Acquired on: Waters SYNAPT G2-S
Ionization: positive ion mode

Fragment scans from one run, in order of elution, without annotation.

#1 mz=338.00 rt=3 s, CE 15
333.3062 55
325.3319 43
293.8439 45
291.8414 76
271.7085 43
267.1455 45
261.0934 43
251.0485 50
240.0457 53
233.8369 52
219.8037 62
215.1615 43
206.9095 43
192.1755 43
176.9037 100
162.9930 43
160.0899 43
110.0880 50
99.0443 42
98.1296 69
93.9348 40
85.1012 43
75.9293 43
75.0520 40
73.0604 43
71.9324 74
65.9953 60
55.0216 42

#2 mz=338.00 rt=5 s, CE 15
329.0011 57
328.9554 94
278.1224 54
274.8700 74
254.1724 51
248.8835 54
238.2353 51
235.1790 51
234.7312 60
227.8962 83
203.8857 51
199.0047 63
192.8798 100
165.8404 54
165.0667 51
134.1642 86
128.9157 77
122.0572 51
109.0676 51
97.0109 51
87.8925 83
86.1064 51
82.8821 63
74.9644 51
68.0427 52
67.0498 83
65.9368 91
52.0457 54

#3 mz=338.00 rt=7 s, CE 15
335.6591 50
332.8610 53
321.8499 50
321.1275 53
296.7835 100
291.8199 50
291.8035 83
289.9934 56
276.9937 50
262.9790 50
255.0786 53
252.9304 53
238.8586 56
194.9132 53
184.2214 83
181.9752 50
177.1976 95
177.1925 66
166.9721 53
152.8344 53
152.1269 56
123.9914 61
111.9590 53
104.9602 50
77.0363 64
72.8818 78
71.0357 75
68.9349 56

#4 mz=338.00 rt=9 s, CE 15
274.8764 71
272.8662 66
268.8545 57
264.1708 58
258.9897 57
248.9452 63
230.9330 69
228.2275 57
222.1989 66
198.9141 94
194.9149 100
184.2006 83
181.1484 86
181.1220 57
148.0045 83
145.8711 83
129.1545 56
116.1400 83
112.9914 57
100.9020 54
96.9042 59
95.1083 54
93.9061 86
85.9182 66
75.0112 57
72.9945 54
72.9668 69
57.0205 86

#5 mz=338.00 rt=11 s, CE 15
330.8622 57
325.7762 70
307.7365 64
300.0457 43
292.8867 80
291.2849 43
237.8695 45
233.2118 43
183.0164 45
181.9153 48
162.8577 52
158.9874 55
139.0047 64
129.0544 43
126.9804 100
125.9281 41
120.0689 70
112.1004 45
109.1006 52
95.0648 41
88.1225 43
75.8918 45
63.9718 43
62.0329 66
60.0597 41
58.9111 50
54.9586 43
52.9025 45

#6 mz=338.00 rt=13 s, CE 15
331.3970 81
329.6910 71
312.0081 68
303.3135 61
293.0332 65
256.1064 58
254.1794 74
243.1063 68
212.9269 65
201.9462 58
195.8701 58
193.0784 65
179.8669 94
178.2130 100
174.9043 65
172.8149 94
161.1154 58
153.1096 68
142.0076 81
130.8859 65
127.9825 94
105.0487 58
104.0832 68
93.0990 90
77.9988 67
71.0084 84
70.9023 61
69.9782 61

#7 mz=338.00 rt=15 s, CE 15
330.9365 42
288.1987 42
285.3268 49
278.8867 67
264.0233 42
263.0421 67
256.8658 100
252.0341 42
237.9131 56
233.1764 44
226.9372 51
212.9211 51
198.9057 72
196.9019 49
186.0654 44
180.9056 53
146.0780 39
131.8955 42
120.0295 41
119.1022 42
105.0935 74
97.9532 41
81.0680 39
79.9546 39
72.0761 41
68.0129 72
64.0115 42
54.0044 44

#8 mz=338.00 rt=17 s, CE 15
328.8165 67
315.0064 67
313.8754 67
310.8478 77
286.8941 60
280.9117 67
276.0234 60
257.0848 77
244.0452 70
241.8987 63
213.2368 63
209.7646 93
176.9085 68
176.9045 80
153.9677 100
142.0968 57
135.9981 57
133.8362 60
119.0521 57
118.9333 97
113.8590 57
86.9504 57
81.9644 100
72.0137 97
67.0761 57
62.0084 57
61.0600 57
53.0330 57

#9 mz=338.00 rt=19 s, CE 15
326.9608 71
313.8291 74
292.8931 61
290.1423 61
280.9140 61
274.8954 58
267.8310 71
252.7557 61
250.9493 58
245.3042 77
240.7428 74
232.2738 58
230.9118 61
212.9207 61
209.8908 58
185.7913 58
183.1282 60
179.8826 71
162.9779 61
152.1543 61
131.0836 71
127.0267 57
116.8352 57
91.0669 55
88.9540 100
87.9545 100
71.0813 57
54.9970 55

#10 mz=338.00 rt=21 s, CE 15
334.9083 49
329.1681 42
328.9105 47
320.1130 40
308.1260 44
293.1284 44
267.2332 64
266.0691 40
258.9402 69
255.9692 44
246.8394 40
236.7299 40
230.9445 51
230.9293 100
228.9135 53
217.8992 67
203.1262 40
192.9046 49
191.0863 40
180.9643 40
157.8285 40
145.0955 40
116.0932 40
106.0321 40
88.0070 64
70.8972 55
67.9032 67
58.0221 67

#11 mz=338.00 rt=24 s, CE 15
334.2882 40
323.0371 40
320.8719 38
305.8047 38
302.7321 38
300.6695 60
293.9169 38
290.8824 38
284.6879 40
283.2462 38
277.3008 54
272.8864 69
248.9559 62
248.9437 100
234.9176 52
212.9310 52
206.9963 44
202.0512 92
201.0435 50
196.2445 40
187.0681 58
185.9587 60
159.1087 65
149.9538 42
139.8371 40
124.1680 48
63.0735 40
56.9607 40

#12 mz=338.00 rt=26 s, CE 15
321.2231 66
304.9492 100
281.1952 54
279.8491 54
279.0882 53
278.9285 71
277.8113 57
277.0565 54
275.1796 63
250.0984 51
248.9453 69
244.0524 63
242.1917 89
230.9318 74
217.0245 51
178.8944 62
176.8660 83
150.0406 60
145.1447 83
135.0262 57
129.1575 94
123.8792 59
112.1192 69
97.8896 86
71.0592 51
69.0024 51
65.9841 58
63.0353 57

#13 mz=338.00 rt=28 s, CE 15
293.8425 48
275.8327 74
263.7523 46
255.8149 51
252.7533 69
245.1620 64
241.7996 51
238.9038 64
235.2460 61
235.0080 48
231.1641 51
217.9962 48
196.9125 74
181.8946 48
181.8629 64
181.0121 92
178.7807 46
176.9416 46
175.8845 48
148.1840 53
143.8837 100
136.9552 48
116.9269 59
105.8746 67
102.1326 46
100.0385 48
89.9168 48
78.0335 46

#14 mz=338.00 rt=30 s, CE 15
317.3408 56
315.8845 46
314.1232 38
278.8828 52
258.8632 52
246.8394 40
233.8018 38
215.7653 54
207.8682 50
205.0786 40
202.9754 42
199.9014 71
196.9125 38
194.9120 100
188.1217 54
186.9540 41
176.8980 50
174.0042 38
171.0686 40
138.0188 37
137.0966 39
107.0681 56
95.9883 46
94.0264 37
72.9233 38
67.9765 37
67.9391 62
63.8867 56

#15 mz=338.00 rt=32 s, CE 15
334.2439 31
331.1193 26
312.0875 44
310.8971 33
309.8437 29
292.8739 36
288.8521 100
288.2915 26
278.8596 32
242.9303 37
233.0176 41
230.9417 26
216.7931 29
212.9317 45
195.8742 26
182.8494 41
174.9341 38
165.8057 26
148.0069 27
127.0738 32
123.0075 38
112.9912 26
103.0563 44
89.0901 45
83.0303 40
72.9108 40
57.9251 26
51.9570 38

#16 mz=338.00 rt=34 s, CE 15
320.0307 51
294.7900 51
292.8925 57
292.8812 55
283.7209 69
263.0600 86
249.9600 51
240.8332 51
233.9940 83
230.9321 91
226.2841 57
215.0825 51
207.8942 100
204.0127 51
187.9424 51
187.8415 51
177.0346 54
146.1727 57
140.1015 54
135.1532 57
135.0342 86
103.1001 51
97.9243 97
94.8604 53
75.0442 83
74.8842 51
65.9926 51
65.9625 60

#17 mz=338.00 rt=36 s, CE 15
328.1711 54
327.1591 71
327.0988 91
302.7930 51
301.3145 54
297.0419 57
292.8365 63
289.2794 51
259.9822 69
258.1332 51
244.7767 54
237.7600 51
230.7682 86
199.0442 100
180.9543 100
179.9253 58
176.8969 71
156.9636 60
154.9298 51
125.9268 83
125.0462 68
123.8947 57
118.9997 51
113.9547 51
107.9395 60
77.8836 51
74.9713 73
54.0709 50

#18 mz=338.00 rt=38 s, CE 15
303.3104 35
292.8469 41
291.8435 88
277.2812 35
266.1427 35
251.0165 37
250.1564 33
237.8712 100
236.1018 37
204.8981 33
198.8801 63
194.9121 76
180.9369 35
177.9329 57
176.9032 47
175.9157 33
159.8125 33
157.8343 33
137.1296 34
127.9989 55
113.1275 33
95.9669 35
93.1180 35
73.9203 35
72.8982 33
71.0903 37
66.0423 35
59.9994 33

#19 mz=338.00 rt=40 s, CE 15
321.8786 49
314.9840 46
297.3076 51
280.9141 56
278.8397 44
274.8877 100
265.9881 59
264.8346 49
251.1107 59
250.9354 63
249.0692 49
238.2320 44
230.9344 56
216.9358 44
214.0585 71
211.9437 88
204.7637 44
198.1012 56
197.9301 54
196.1007 46
188.1637 46
186.0006 61
176.8584 76
130.0491 46
99.8921 53
80.0438 44
57.0115 44
54.0311 49

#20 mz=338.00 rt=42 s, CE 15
292.9598 53
292.7237 56
241.1331 56
234.9679 50
228.2066 53
204.8481 71
187.9424 50
182.9473 74
176.9042 75
169.8251 53
150.0131 71
136.9914 50
129.1211 88
120.0208 50
116.8353 59
109.0133 88
100.9606 56
98.0188 53
92.0721 53
85.9939 85
85.8890 53
69.0613 50
68.9836 50
67.0156 50
66.0823 53
63.9631 50
56.0301 50
53.9912 100

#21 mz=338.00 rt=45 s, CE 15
314.9922 69
310.8986 83
303.3300 54
303.3045 51
290.2847 80
275.8288 100
274.9529 71
274.8449 66
251.9063 54
248.0291 51
240.9713 83
234.8588 54
229.9401 83
223.8104 57
221.9991 60
220.8680 54
219.9402 57
196.2274 71
188.0883 57
146.9479 51
126.1171 57
106.9170 57
102.0672 51
87.0628 83
72.0095 93
70.0582 89
67.0867 51
67.0770 54

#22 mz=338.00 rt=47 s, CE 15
329.0750 51
312.9604 40
294.0354 49
293.8430 49
292.8366 49
289.3633 67
278.8228 40
275.8413 43
275.8362 100
264.1306 59
260.7336 40
260.0952 63
231.2310 72
204.9698 49
184.7860 42
176.9533 46
172.0226 99
147.9660 42
136.9943 59
136.0835 46
127.0684 40
125.1450 61
122.0541 40
117.0161 49
116.1183 38
71.0531 42
60.0129 46
59.9797 38

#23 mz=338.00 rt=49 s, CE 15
333.0328 55
321.9683 58
312.2234 55
301.3482 100
297.8510 64
292.8364 64
282.6938 58
274.1156 58
262.8130 61
260.9276 64
258.9193 55
241.9503 97
239.0900 57
230.8369 55
220.1260 55
219.8745 82
216.7591 61
208.8559 100
194.9127 58
176.9638 73
172.1474 88
167.1262 55
128.8836 55
122.1039 55
119.8329 70
100.0847 58
66.0739 69
58.0615 70

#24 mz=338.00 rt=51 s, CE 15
318.9809 100
298.8398 55
275.9238 55
274.9316 64
268.7838 58
260.8571 58
253.2084 52
246.0087 52
238.2423 58
212.7896 55
196.8318 91
187.8413 58
185.0356 52
179.9224 76
162.8857 48
158.9931 48
137.0247 55
131.8982 54
121.1454 55
118.9907 52
115.9117 73
113.9668 58
81.0801 100
65.0173 52
63.0835 52
60.9211 55
58.0350 53
51.9646 97

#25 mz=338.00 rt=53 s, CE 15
335.8329 34
332.8773 40
328.8487 42
290.8801 52
289.8166 38
276.8430 40
275.8653 34
265.0015 36
250.8699 40
248.9428 54
242.9715 100
241.2398 34
235.9271 44
220.0956 36
218.9073 34
215.0455 70
212.9229 36
212.7548 44
209.1102 36
204.2542 52
190.2065 48
186.2207 36
182.9539 34
179.2195 36
175.9691 36
164.0604 34
130.9721 34
94.1192 34

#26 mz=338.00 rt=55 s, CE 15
327.8585 73
325.9937 70
283.2016 52
259.9507 58
226.9275 52
223.8990 52
212.1892 52
206.9488 58
198.7663 64
198.1359 52
191.7729 55
173.8995 52
165.1416 100
142.9715 52
134.9476 55
119.9625 54
103.0672 58
94.0801 55
87.0432 58
85.9017 100
80.0947 55
78.9750 87
78.9466 94
71.0048 52
70.9911 82
67.0956 88
66.9120 61
50.8996 61

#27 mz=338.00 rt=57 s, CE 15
333.9868 97
332.0060 80
321.7539 65
289.8446 65
243.7618 61
237.9041 77
235.9388 97
234.9301 74
230.9411 70
230.9365 67
225.0811 74
212.8648 100
204.8994 58
199.1512 61
182.8225 74
156.1956 58
142.0459 58
127.0442 65
125.8283 71
112.0501 61
103.0427 74
89.0263 77
86.9237 58
84.9350 58
75.0245 61
70.0460 57
67.0063 55
53.0595 55

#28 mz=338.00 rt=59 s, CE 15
334.1568 49
321.7185 46
312.8519 80
299.1580 46
292.8368 66
286.1543 59
265.8329 44
261.7509 44
251.0047 49
227.0682 55
216.0247 46
198.8965 46
197.9829 73
176.9026 90
170.9093 56
168.2068 44
165.8272 46
147.8367 56
143.9992 49
140.1723 44
132.8563 49
130.0070 46
121.8860 44
100.0384 73
94.0375 48
84.0822 100
72.9625 41
55.0833 59

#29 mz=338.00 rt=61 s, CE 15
304.8358 32
292.9040 29
292.8366 31
291.1287 29
273.8724 35
271.0523 29
231.0249 29
222.9421 44
212.9155 31
212.7870 31
208.9104 31
188.8784 29
171.1542 29
167.9622 29
164.9964 100
153.0056 31
136.0428 29
125.9748 48
124.0177 55
116.1528 29
116.0108 29
106.0994 31
101.0450 31
95.0053 50
87.0121 30
73.0988 27
72.0187 29
65.9412 27

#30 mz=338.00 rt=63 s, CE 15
331.2244 52
321.9058 53
309.8929 28
303.8615 19
300.9189 18
264.8319 22
259.1353 27
249.7910 18
243.0334 20
241.9131 35
228.0833 23
223.9448 40
218.9874 22
218.9830 48
216.9523 35
195.7851 27
189.9198 19
182.9625 100
181.0381 19
180.9484 29
167.9451 22
150.1051 18
141.0709 26
138.9692 22
134.9046 18
133.0226 26
132.0303 27
65.0584 18
